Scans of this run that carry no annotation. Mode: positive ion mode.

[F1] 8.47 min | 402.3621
93.0682	6
95.0894	8
109.1029	5
111.0798	7
111.1143	6
121.1029	5
135.1157	7
142.0920	5
145.1219	28
163.1316	23
165.9517	5
171.1403	7
205.1960	11
209.2247	6
223.2069	7
244.1852	6
267.2310	100
268.2358	14
269.2368	9
275.2680	6
287.2287	7
322.2375	6
337.1111	5
341.8629	5
385.3365	9
386.3423	6

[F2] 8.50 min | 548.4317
105.0723	7
115.1121	10
117.0891	16
173.1547	26
231.1918	11
232.1986	9
233.1753	20
241.1982	8
243.1724	9
269.7240	8
272.1958	9
277.2347	8
291.2159	9
298.7371	15
300.2887	17
356.7676	8
359.2593	8
422.3653	10
453.8367	8
487.3340	11
539.9139	97
540.4157	70
540.9137	34
542.3851	29
542.8881	32
548.4253	100

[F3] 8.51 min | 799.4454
103.0540	11
107.9678	8
141.1136	7
190.1323	8
203.1832	8
243.1014	6
305.1693	8
343.9400	7
365.1376	100
365.9536	7
366.1389	24
366.1972	9
367.1450	12
424.4110	9
456.3904	8
457.2899	81
457.3735	7
458.2962	28
459.2909	12
483.3127	7
595.4520	11
733.5523	6
782.4927	7
785.6497	8
797.6468	8

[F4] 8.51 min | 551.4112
115.1128	15
117.0881	12
173.1530	25
232.1936	9
243.1730	7
272.7182	8
289.2446	10
290.2476	10
298.7352	11
301.2126	22
301.7263	8
331.1994	7
372.2453	7
398.2617	7
536.8151	7
539.9105	37
540.4140	24
540.9150	28
541.4125	11
542.3895	26
542.8255	8
542.8903	32
543.3871	23
548.4246	48
548.9258	51
549.4288	18
549.5027	8
551.4036	100

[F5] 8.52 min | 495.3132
109.0636	6
109.1002	5
119.0852	3
123.0847	5
125.0959	3
127.1122	10
127.1503	3
133.0952	4
140.1152	3
151.1110	6
167.1375	3
169.1221	4
177.0918	4
191.1443	5
195.1005	6
209.1525	23
210.1544	8
217.1182	3
227.1650	8
233.2280	3
269.2434	4
355.2590	11
356.2640	5
445.4001	3
459.2281	3
480.4407	3
492.4176	4
495.3067	100

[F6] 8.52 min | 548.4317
115.1101	9
117.0906	9
173.1532	24
174.1592	8
214.1547	8
231.1943	10
269.7162	8
270.2182	21
270.7172	10
272.1983	13
282.2762	7
298.7392	6
300.2934	9
327.7690	8
330.2356	9
356.7803	10
359.2518	7
371.2466	10
463.3750	7
485.3301	7
539.9102	100
540.4101	37
540.9108	19
542.3871	17
542.8965	18
543.3887	9
545.3786	7
548.4260	63

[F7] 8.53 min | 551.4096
115.1154	11
117.0918	13
173.1514	15
231.1930	10
233.1754	15
243.1736	13
269.7149	12
272.1963	30
289.2417	11
298.7368	11
299.7298	7
347.2780	9
427.2982	10
527.7365	7
539.9114	35
540.4144	39
540.9147	29
541.4467	9
542.3862	20
542.8897	15
543.3923	7
548.3291	7
548.4233	44
548.9276	50
549.4297	24
549.5121	8
549.7502	8
551.4016	100

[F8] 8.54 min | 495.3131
107.0812	8
109.1009	7
123.0825	11
123.1156	10
124.1215	8
127.1100	8
133.1018	9
139.1119	8
143.1036	8
146.1140	7
154.1040	8
166.1364	8
190.8705	8
207.1362	8
209.1491	15
226.9484	9
227.1618	10
283.1859	8
289.2004	8
298.2238	11
331.2411	8
355.2603	12
359.1726	9
411.9443	9
492.3890	14
493.2072	9
493.3051	8
495.3086	100

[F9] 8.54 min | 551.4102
117.0895	9
173.1555	30
175.1315	11
185.1334	11
214.1580	14
233.1728	17
269.7224	9
272.1970	18
290.2384	11
291.2140	12
298.7362	11
301.2115	14
329.2465	9
330.2408	10
371.2446	8
485.8076	10
539.4903	11
539.9106	38
540.4194	51
540.9175	12
542.3867	19
542.8888	11
543.3938	18
548.4214	31
548.9280	27
549.4275	33
549.8909	17
551.4078	100

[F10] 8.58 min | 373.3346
107.9678	6
109.0947	5
163.1326	11
193.2045	9
255.2317	100
256.2339	15
257.2282	6
293.8448	5
309.6981	6
350.6842	6
371.2906	5

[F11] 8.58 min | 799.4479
100.0862	5
109.0989	6
139.0744	7
147.1132	5
245.2275	5
263.2263	5
272.2121	5
273.0230	5
295.0834	6
311.9487	5
365.1350	100
365.8395	6
366.1322	39
367.1431	6
396.2128	5
423.0848	5
456.1526	6
457.2906	70
458.2926	19
459.3022	9
460.2937	5
475.3419	5
483.3230	5
487.2832	5
512.3740	5
527.3392	6
796.6246	8
797.6165	6

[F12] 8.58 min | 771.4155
91.0594	8
195.0024	8
196.0033	7
212.9719	7
233.1855	6
299.1483	7
333.1221	6
336.0682	6
337.1028	100
337.1773	6
338.1072	27
357.2007	7
365.1400	10
379.1557	7
395.3108	11
442.3043	8
447.8836	7
457.2940	68
458.2901	32
459.3146	9
494.7806	7
502.7026	8
505.3453	6
627.3734	6
634.5157	6
649.5041	7
687.2532	7
760.4844	7

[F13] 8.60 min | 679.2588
105.0702	5
144.9938	4
147.1156	5
184.8856	4
241.1994	4
243.1042	7
249.9016	4
256.1259	4
263.2392	5
269.7131	6
271.8874	5
303.8889	5
337.1042	41
338.1032	15
339.1079	4
365.1358	100
366.1372	31
369.2360	5
379.2602	4
457.3169	4
493.4193	4
496.2723	4
519.3198	4
530.8885	5
537.3173	4
541.3116	4
675.5540	6
677.3589	4

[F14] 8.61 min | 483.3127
112.0847	4
123.1134	4
141.1120	12
193.1602	4
200.0886	4
208.0387	4
221.1122	5
268.1494	4
281.1317	4
285.2744	5
311.6993	5
333.8046	5
347.9192	4
352.0594	4
432.4322	4
437.3667	4
444.0958	4
450.4330	4
480.3827	4
481.2602	4
481.2995	6
481.3565	8
483.3064	100

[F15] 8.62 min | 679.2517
119.0808	5
169.0994	6
204.9812	5
227.1551	5
241.2054	7
243.0960	5
298.7459	6
309.2747	5
337.1037	76
337.1479	4
338.1033	18
339.0931	4
357.4149	5
365.1350	100
366.1372	31
367.1346	5
368.1382	4
415.3372	6
443.3502	5
516.3648	6
626.4820	5
640.4434	3
661.4876	5
662.3934	5
677.4537	8
677.5733	3

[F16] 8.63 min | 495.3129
105.0640	27
123.0780	27
127.1092	51
137.0743	25
142.9395	28
145.1014	34
151.1128	31
156.0948	25
173.1335	27
191.1397	28
192.1505	52
199.9338	34
205.1918	28
209.1528	100
210.1543	41
227.1639	76
228.1668	31
249.1419	31
261.1912	28
286.2793	27
355.2608	28
397.3287	58
451.3426	40
474.3579	30
478.2870	40
479.2816	41
481.3298	35
493.3924	39

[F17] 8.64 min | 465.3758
135.0264	6
169.0269	6
253.2919	6
267.9084	6
281.2450	7
283.2661	7
333.8844	6
421.3520	12
428.1095	6
442.8101	6
447.4025	5
451.3659	7
463.3874	6
465.3695	100

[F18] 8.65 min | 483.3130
109.0657	3
109.0947	4
129.9820	3
140.9448	3
141.1099	10
149.0999	3
179.1529	3
237.1616	3
237.2473	4
238.1762	3
279.2312	3
282.8112	3
283.1357	3
283.1758	3
283.2561	4
301.0875	3
319.8116	3
337.1092	4
399.0873	4
415.1022	3
451.3830	4
465.3286	3
465.3779	2
481.2078	3
481.2950	3
481.3692	8
483.3075	100

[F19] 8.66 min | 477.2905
93.0664	9
105.0334	20
105.0681	9
121.0132	8
145.1038	7
149.0587	32
150.0726	7
155.1201	8
163.0739	32
177.0882	7
179.9682	8
184.8877	7
208.1362	10
245.1994	8
269.2347	8
281.2474	17
295.2641	55
295.3053	7
296.2669	25
313.3127	7
339.1114	7
397.2503	7
397.3253	100
398.3307	19
399.3271	18
441.3720	7
475.3301	12
477.2838	14

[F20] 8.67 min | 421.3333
115.9554	1
142.1633	1
149.0223	1
151.0939	5
152.1087	1
169.1984	1
171.1351	1
187.1447	1
195.1171	2
216.1700	1
223.1097	1
250.9057	2
255.2040	1
270.9211	1
281.2553	1
282.2455	2
283.2552	3
283.7418	2
337.1038	3
339.1885	1
343.1808	1
364.3920	1
377.3245	1
403.3784	4
404.3362	1
412.9056	1
419.2807	3
421.3291	100

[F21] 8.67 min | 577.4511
115.1119	13
117.0910	11
173.1514	23
212.1776	8
214.1575	8
269.7199	8
307.7417	8
327.7583	11
330.7312	9
337.1025	13
338.1113	14
365.7901	8
386.3016	10
405.3137	14
429.2869	8
542.4842	8
560.5021	9
562.9338	8
568.9343	98
569.4344	41
569.9235	13
570.4478	9
570.9255	8
571.4157	32
571.9150	10
574.3991	8
575.4123	10
577.4467	100

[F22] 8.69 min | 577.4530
115.1112	9
117.0889	10
157.1202	4
173.1520	15
174.1597	6
175.1363	7
203.1634	4
231.1966	6
233.1735	10
261.1110	5
269.7158	10
272.1924	4
289.2313	4
337.1039	8
347.2757	5
415.3172	4
421.4383	4
446.3197	4
485.3251	4
542.4041	4
568.9357	52
569.4335	38
569.9341	11
570.4410	4
571.4050	17
571.9161	16
572.5801	4
577.4465	100

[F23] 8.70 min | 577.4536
115.1113	12
117.0894	6
173.1522	18
174.1562	4
231.1931	8
233.1736	5
243.1781	6
269.7193	10
299.2419	6
309.2262	4
311.2200	4
313.2017	4
327.7607	8
328.2669	6
337.1074	4
386.2976	4
405.3141	9
429.2873	4
568.9330	39
569.4348	28
569.9352	17
570.4361	6
571.4081	18
571.9152	12
572.3986	7
574.4755	10
575.4336	6
577.4454	100

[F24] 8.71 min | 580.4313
115.1128	15
117.0906	15
173.1524	16
174.1574	8
185.1326	5
214.1555	8
231.1936	13
233.1723	6
243.1755	8
272.1979	8
273.1906	4
301.2246	8
327.7617	4
405.3211	5
568.8557	7
568.9341	44
569.4337	57
569.9326	23
570.4338	7
570.9331	9
571.4066	11
571.9076	20
572.9196	6
577.4463	47
577.6727	5
577.9471	54
578.4479	59
580.4250	100

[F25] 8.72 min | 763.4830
100.0882	4
107.0833	4
130.1272	4
135.0819	4
141.1125	4
163.0776	4
184.8828	4
215.1450	6
243.1797	4
277.9237	4
365.1348	100
365.7291	4
365.7861	4
366.1382	33
367.1403	6
394.8128	5
409.0919	4
418.1015	4
420.6913	5
420.8367	4
421.1074	4
421.3265	87
422.0873	4
422.2384	4
422.3330	23
467.2823	4
484.1479	4
592.4978	6

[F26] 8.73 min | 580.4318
115.1115	14
159.1404	4
173.1515	13
174.1605	3
175.1369	4
214.1516	5
231.1941	10
262.1981	4
269.7171	5
272.1958	7
289.2342	5
291.2206	5
313.1975	3
337.1141	3
389.2514	4
568.9312	17
569.4363	24
569.9330	14
570.4340	6
571.4097	17
571.9141	14
577.4471	35
577.9470	58
578.4499	14
580.4239	100

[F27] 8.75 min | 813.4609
129.9869	7
163.1385	7
233.1762	9
242.8511	7
331.2121	7
337.1059	7
364.0236	10
365.1360	100
365.2082	7
366.1383	28
367.1427	12
438.2611	9
468.3789	7
471.3102	65
472.3101	33
473.3118	10
486.9124	8
504.0139	7
518.8709	7
543.8633	9
753.2194	10
811.6161	7

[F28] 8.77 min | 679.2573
109.1009	3
116.1138	3
117.0907	3
147.0793	3
214.1515	3
235.1479	3
262.1272	3
262.2270	3
269.7210	3
277.9633	3
289.2239	3
309.2187	3
337.1050	32
337.1624	3
338.1080	10
363.9780	4
365.1368	100
366.1391	21
367.1391	5
368.1590	3
401.2192	3
439.2148	3
460.9722	3
547.5887	3
612.2598	3
655.5175	4
675.8688	3
677.4719	4

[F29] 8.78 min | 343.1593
105.0326	64
106.0324	9
163.0746	100
164.0796	14
187.0358	7
325.0638	8
341.0569	6
341.2679	5

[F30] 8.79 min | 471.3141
107.0853	6
155.1276	5
165.0795	5
168.1079	6
189.0918	6
201.1617	5
239.2362	5
270.2439	6
433.2968	7
468.3684	4
469.3014	7
471.3094	100

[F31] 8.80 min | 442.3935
109.1031	8
121.1030	8
123.9377	8
129.0678	8
145.1212	7
149.1315	9
163.1335	11
178.1643	8
181.1626	7
189.1643	7
190.1680	7
193.1907	7
202.1670	7
247.2125	6
263.2328	7
283.2630	7
307.2632	100
308.2637	14
308.9742	7
309.2677	9
351.2914	9
353.3068	8
387.2127	8
423.3261	6
425.3452	5
426.3731	6

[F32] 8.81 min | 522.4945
105.0356	10
121.1002	10
137.1210	9
141.1078	8
147.0843	9
151.0804	9
200.1224	11
205.1208	9
237.1433	9
256.2596	9
266.2448	9
267.2386	9
280.2645	16
284.2556	10
298.2720	9
315.1951	10
333.8919	9
337.1079	14
422.3285	9
441.3527	100
442.3532	30
448.2751	9
479.3897	8
503.3091	9
503.3381	8
504.4801	15
505.4808	12
506.4624	9

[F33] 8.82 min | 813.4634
365.1358	100
366.1386	22
367.1337	4
471.3071	41
472.3096	10
473.3146	4

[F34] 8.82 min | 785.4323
116.8736	3
118.0438	3
199.0774	3
219.1240	3
234.1825	3
294.6771	3
305.2805	3
312.8696	3
317.0902	3
336.8816	3
337.0349	3
337.1036	98
337.1846	3
338.1065	19
339.1088	7
365.1349	12
366.1433	4
367.1452	4
471.3065	100
472.3108	24
473.3073	7
533.3287	3
582.4907	3
588.5338	3
678.4669	3
775.0518	3
783.5723	5
783.6310	3

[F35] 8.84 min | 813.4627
134.1040	3
145.1211	17
146.1248	3
184.8830	4
233.0854	4
243.0962	4
254.1347	4
289.2346	6
319.1047	3
337.1007	4
361.2928	7
365.1357	100
366.1371	26
367.1479	7
409.3457	3
470.9392	4
471.2024	4
471.3089	70
472.3104	15
473.3137	5
485.2997	4
497.2959	3
497.3319	6
498.3312	6
578.4524	4
774.4433	4
793.6572	4
810.6506	5

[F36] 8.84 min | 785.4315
115.1086	7
163.0727	7
214.1514	6
231.1889	6
263.2007	12
273.1480	7
279.2050	8
337.1032	62
338.1053	36
352.2240	7
365.1353	19
366.1405	6
373.2398	8
405.3406	6
418.8218	6
428.2829	6
430.9123	6
453.0960	7
471.3104	100
472.0747	7
472.3122	41
473.3162	10
546.3710	6
636.9075	8
767.5859	6
776.0212	6
783.0607	9
783.5617	7

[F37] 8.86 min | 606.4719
115.1124	17
116.1161	11
117.0926	21
173.1520	21
176.1372	13
233.1765	18
267.1569	14
269.7192	20
274.0130	12
289.2429	18
323.1740	11
365.1420	16
386.8062	12
443.8491	11
463.3694	11
483.3700	11
564.8086	12
588.4907	12
597.9528	49
598.4586	39
598.9421	14
599.4559	11
599.7543	13
600.4244	13
600.9187	17
604.3698	15
604.4172	18
606.4648	100

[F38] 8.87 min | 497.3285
109.0989	6
117.0715	5
119.0895	5
137.1280	4
141.1693	4
159.1136	5
160.1228	6
175.0252	4
176.8503	4
250.2538	5
259.2477	5
261.1143	5
297.2667	4
310.7979	5
311.2889	4
341.2534	5
367.3295	6
383.2593	4
385.3432	7
449.3785	5
481.4438	5
497.3246	100

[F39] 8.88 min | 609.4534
115.1105	10
116.1187	6
117.0878	8
147.0530	6
173.1526	21
174.1556	7
214.1488	6
231.1923	9
234.1813	6
267.1422	8
269.7183	6
289.2330	8
291.2206	6
299.7498	6
366.1363	8
423.3631	9
429.2792	8
456.3438	7
597.9500	32
598.4523	23
598.9508	10
600.9234	12
601.4439	9
606.4679	57
606.9684	86
607.4194	8
607.4728	36
609.4467	100

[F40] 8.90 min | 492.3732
97.1049	4
99.0446	4
105.0324	24
108.0897	4
123.1134	4
123.9399	4
148.9300	4
149.0595	97
150.0650	14
163.0746	30
164.0755	7
165.0795	4
211.1072	5
221.0945	4
240.1689	4
240.7579	5
265.2593	4
272.3333	4
277.9171	4
287.8493	4
295.2618	49
296.2669	5
309.2772	100
310.2821	29
311.2747	4
366.1437	4
450.3752	5
457.4061	4

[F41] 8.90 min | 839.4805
149.0562	3
173.1467	3
226.0566	3
227.1222	3
255.0990	4
279.0685	4
306.2574	3
337.1187	3
363.2464	3
364.9993	3
365.1364	100
365.3443	3
366.1408	20
415.1914	3
497.3240	98
498.2585	3
498.3266	30
499.3263	12
500.3269	3
527.2720	3
575.4716	3
637.4841	4
819.4059	3
837.5444	3

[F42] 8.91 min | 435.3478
149.0611	6
151.0706	6
195.1218	6
198.9960	6
205.1009	6
351.8432	6
365.1400	4
367.1642	7
370.1153	7
391.3383	14
398.1982	6
435.3426	100

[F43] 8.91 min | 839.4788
107.0463	3
107.9658	4
115.1133	3
119.0787	5
163.0751	6
168.0513	4
224.1295	3
231.0134	4
257.9654	4
263.1844	4
355.1443	3
365.1356	86
366.1396	25
367.1426	6
376.2959	4
497.3247	100
497.7883	4
498.3268	48
499.3327	10
500.3410	5
549.4937	4
585.2676	4
587.3235	3
621.5746	4
679.4563	4
770.3920	4
784.5688	4
817.5970	3

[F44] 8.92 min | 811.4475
109.1030	5
135.1143	6
215.1363	6
231.0588	5
261.1528	5
271.2290	5
299.1930	6
337.0202	5
337.1052	74
338.1111	19
339.1083	5
355.1105	5
365.1314	5
366.1590	5
410.7950	5
455.0023	6
473.3584	6
497.3226	100
497.5288	3
498.3260	49
499.3326	22
500.3291	6
513.2745	5
575.3333	5
587.3283	5
591.4122	5
612.4176	5
809.7075	3

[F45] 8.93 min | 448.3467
104.9052	7
105.0334	26
107.0915	5
107.9666	11
123.1178	5
135.1120	6
146.0996	5
149.0234	5
150.0654	5
163.0735	6
175.1409	6
177.0907	100
178.0942	16
186.0826	6
243.9313	5
309.2778	47
310.2823	9
342.2568	5
365.1396	14
366.1375	10
405.2563	5
433.2089	11
433.2763	5
445.3665	5
448.3477	7

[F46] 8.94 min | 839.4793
143.1679	8
215.1480	7
269.1044	6
317.9405	7
339.1298	6
339.1848	6
351.9738	6
364.7867	6
365.1379	100
366.1412	40
367.1221	5
421.3524	6
431.1886	6
443.8990	9
451.3114	6
497.3224	52
498.2321	7
498.3245	30
499.3253	8
521.4290	6
523.3353	4
836.9216	9
837.5602	6
837.7099	6

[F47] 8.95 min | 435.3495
105.0297	4
111.1165	5
153.0912	5
193.1299	6
232.1149	5
250.0808	6
296.2596	5
351.2430	5
365.1400	9
391.3366	17
395.2240	5
421.3520	4
432.4696	5
435.3434	100

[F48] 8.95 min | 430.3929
91.0518	10
105.0315	12
107.0895	11
107.9679	10
123.9400	11
145.1236	20
146.1189	9
163.1316	6
177.0919	17
189.0564	9
192.9393	9
233.2289	6
234.1247	8
251.2356	12
276.2589	8
291.1549	8
295.2604	100
296.2646	40
357.3142	6
360.9196	8
365.1324	18
388.2856	10
395.3624	8
413.3602	14
413.4108	10
414.3669	8

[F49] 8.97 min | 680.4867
118.9312	4
241.2119	4
251.0456	6
269.7243	4
284.2144	4
300.2293	4
307.1079	5
327.0764	37
328.0817	10
337.1043	71
338.1074	6
339.1026	8
365.1350	100
366.1372	17
367.1353	6
383.1403	58
384.1450	13
439.2032	38
440.2075	24
494.9579	4
495.2605	23
496.2700	6
607.3964	12
608.3965	6
663.4540	89
664.4545	56
665.4583	10
666.4595	5

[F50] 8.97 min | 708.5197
105.0316	4
107.9659	3
142.9349	3
163.0828	3
251.0481	6
261.2430	3
327.0728	6
332.8538	3
365.1358	100
366.1400	20
367.0882	3
367.1404	8
374.8588	3
382.2091	3
383.1425	11
384.1443	3
430.2852	3
439.2062	9
440.2032	7
441.2038	5
455.3293	3
483.3568	3
495.2669	4
496.2689	7
498.7385	3
575.4530	3
663.4539	10
664.4565	8

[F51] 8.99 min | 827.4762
92.0659	7
110.1065	6
129.9980	7
135.1144	7
182.8716	6
189.1385	6
219.1418	7
237.0853	6
245.1903	7
293.2181	6
313.2919	6
353.2098	7
358.8978	7
365.1346	100
366.1400	26
366.1820	7
367.1331	10
469.9213	7
485.3231	65
486.3342	18
487.3298	11
488.3381	9
517.3804	7
625.6168	7
678.0580	6
761.2910	6
816.1541	8
825.5836	6

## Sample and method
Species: Homo sapiens
Acquired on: maXis
Material: skin swab
Study: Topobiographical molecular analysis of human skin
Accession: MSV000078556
